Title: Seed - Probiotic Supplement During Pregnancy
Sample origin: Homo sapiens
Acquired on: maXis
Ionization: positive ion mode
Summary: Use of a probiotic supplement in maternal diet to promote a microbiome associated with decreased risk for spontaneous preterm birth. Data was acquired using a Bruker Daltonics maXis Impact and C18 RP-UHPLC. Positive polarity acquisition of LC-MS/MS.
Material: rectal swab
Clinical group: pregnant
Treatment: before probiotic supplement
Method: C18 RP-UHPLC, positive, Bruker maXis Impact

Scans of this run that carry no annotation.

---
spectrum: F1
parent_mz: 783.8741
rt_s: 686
mass_to_charge: [158.9627, 216.9212, 226.9502, 265.9644, 294.9387, 380.2482, 764.8751, 781.1946, 781.4849, 782.1946, 783.8742]
h: [2, 3, 4, 2, 2, 2, 2, 3, 2, 3, 100]

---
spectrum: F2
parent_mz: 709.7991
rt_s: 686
mass_to_charge: [200.9489, 226.9481, 365.1363, 686.1380, 686.8026, 686.9012, 687.1364, 687.4701, 687.8068, 688.1431, 688.4716, 707.1697, 707.4930, 708.1701]
h: [8, 13, 16, 6, 66, 5, 100, 50, 22, 12, 6, 16, 10, 15]

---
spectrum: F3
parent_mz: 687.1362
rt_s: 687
mass_to_charge: [685.4358, 687.1359]
h: [2, 100]

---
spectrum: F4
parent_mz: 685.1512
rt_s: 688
mass_to_charge: [117.0873, 129.9856, 134.9995, 157.1028, 226.9487, 351.2278, 380.2411, 438.2867, 438.7903, 447.2887, 467.3147, 667.4388, 679.4629, 681.7101]
h: [64, 65, 37, 44, 100, 47, 46, 49, 37, 60, 39, 38, 53, 47]

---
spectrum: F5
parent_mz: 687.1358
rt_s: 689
mass_to_charge: [685.4431, 687.1363]
h: [1, 100]

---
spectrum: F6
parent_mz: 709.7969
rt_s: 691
mass_to_charge: [129.9845, 158.9596, 216.9203, 226.9528, 365.1391, 686.8012, 687.1360, 687.4695, 687.8017, 688.1363, 706.8159, 707.1699, 707.4978, 708.1715]
h: [6, 5, 6, 6, 7, 99, 100, 63, 31, 9, 5, 7, 5, 8]

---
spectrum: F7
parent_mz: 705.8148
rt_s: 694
mass_to_charge: [158.9626, 226.9495, 265.9615, 337.0993, 355.0645, 365.1357, 686.8015, 687.1376, 687.4700, 687.8074, 688.1484, 705.8133]
h: [8, 21, 6, 5, 3, 15, 100, 97, 63, 25, 5, 23]

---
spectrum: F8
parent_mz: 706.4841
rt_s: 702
mass_to_charge: [90.9757, 129.9840, 158.9602, 216.9216, 226.9506, 265.9603, 337.1008, 365.1311, 686.8032, 687.1371, 687.4698, 687.8040, 688.1431, 706.4821]
h: [3, 2, 6, 3, 9, 3, 3, 8, 36, 30, 26, 7, 3, 100]

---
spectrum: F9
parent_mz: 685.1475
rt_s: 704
mass_to_charge: [117.9577, 158.9638, 216.9229, 226.9476, 265.9600, 563.3793, 682.0943]
h: [62, 79, 100, 81, 47, 46, 56]

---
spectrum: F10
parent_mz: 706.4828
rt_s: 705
mass_to_charge: [90.9737, 129.9847, 132.9881, 158.9617, 200.9557, 226.9501, 365.1345, 438.2922, 686.8057, 687.1368, 687.4708, 687.8079, 688.1279, 706.4837]
h: [1, 1, 1, 3, 1, 3, 3, 1, 10, 8, 6, 1, 1, 100]

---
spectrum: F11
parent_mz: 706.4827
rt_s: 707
mass_to_charge: [90.9738, 158.9603, 197.9747, 200.9493, 216.9199, 226.9499, 265.9618, 337.1070, 365.1386, 686.7996, 687.1360, 687.4759, 687.8121, 706.4840]
h: [1, 1, 1, 1, 1, 2, 1, 1, 2, 3, 2, 2, 1, 100]

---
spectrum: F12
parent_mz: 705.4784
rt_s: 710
mass_to_charge: [90.9738, 158.9633, 200.9510, 216.9210, 226.9485, 265.9647, 365.1350, 366.1314, 367.0223, 438.2939, 686.8041, 687.1396, 687.4702, 705.4809]
h: [15, 52, 16, 24, 100, 19, 34, 17, 16, 16, 16, 26, 30, 82]

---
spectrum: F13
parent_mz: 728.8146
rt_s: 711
mass_to_charge: [158.9642, 226.9492, 265.9608, 685.4468, 705.4349, 706.1519, 706.4852, 706.8162, 707.1534, 707.4849, 707.8180, 725.8322]
h: [8, 11, 5, 6, 4, 78, 100, 65, 30, 13, 6, 5]

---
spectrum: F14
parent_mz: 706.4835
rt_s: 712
mass_to_charge: [158.9620, 226.9501, 365.1354, 706.4833]
h: [1, 1, 1, 100]

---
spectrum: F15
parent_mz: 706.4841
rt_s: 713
mass_to_charge: [129.9858, 158.9603, 226.9497, 365.1331, 706.4835]
h: [1, 1, 1, 1, 100]

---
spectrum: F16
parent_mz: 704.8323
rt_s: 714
mass_to_charge: [90.9752, 117.0903, 129.9841, 158.9615, 216.9195, 226.9504, 265.9633, 365.1330, 389.2584, 554.3710, 554.8693, 681.4650, 687.1528, 701.5715]
h: [19, 16, 19, 20, 19, 100, 15, 30, 13, 20, 16, 13, 14, 18]

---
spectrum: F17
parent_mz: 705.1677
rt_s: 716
mass_to_charge: [90.9798, 129.9822, 158.9616, 186.1216, 216.9201, 226.9493, 362.9200, 365.1331, 380.2479, 408.2551, 447.2935, 467.3032, 525.8514, 701.5089]
h: [26, 21, 40, 24, 23, 100, 19, 76, 20, 18, 33, 24, 30, 20]

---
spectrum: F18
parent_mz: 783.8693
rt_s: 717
mass_to_charge: [158.9618, 216.9210, 226.9469, 265.9600, 706.4819, 707.1353, 781.1761, 783.8707]
h: [6, 4, 9, 3, 7, 3, 4, 100]

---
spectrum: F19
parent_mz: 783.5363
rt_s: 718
mass_to_charge: [129.9866, 158.9608, 216.9199, 226.9487, 706.1542, 706.4818, 781.1840, 783.5386]
h: [9, 8, 7, 16, 5, 9, 9, 100]

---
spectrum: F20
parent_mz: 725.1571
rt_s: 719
mass_to_charge: [129.9852, 158.9634, 216.9226, 226.9480, 265.9594, 685.4431, 686.4301, 706.1465, 706.4821, 706.8167, 707.1549, 707.4840, 707.8154, 725.1610]
h: [5, 7, 10, 9, 5, 7, 8, 66, 100, 57, 30, 15, 6, 44]

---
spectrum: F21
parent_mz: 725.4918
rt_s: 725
mass_to_charge: [90.9739, 200.9521, 216.9186, 226.9467, 397.9592, 398.8289, 685.4361, 706.1467, 706.4849, 706.8138, 707.1501, 707.4836, 707.8110, 725.4939]
h: [9, 5, 11, 11, 4, 8, 6, 75, 93, 55, 23, 9, 4, 100]

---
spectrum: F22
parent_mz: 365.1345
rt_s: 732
mass_to_charge: [90.9743, 158.9619, 184.8855, 226.9512, 365.1377]
h: [100, 70, 10, 30, 10]

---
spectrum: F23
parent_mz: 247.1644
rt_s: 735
mass_to_charge: [107.0578, 124.0844, 125.0873, 148.0844, 165.1092]
h: [10, 100, 7, 23, 9]
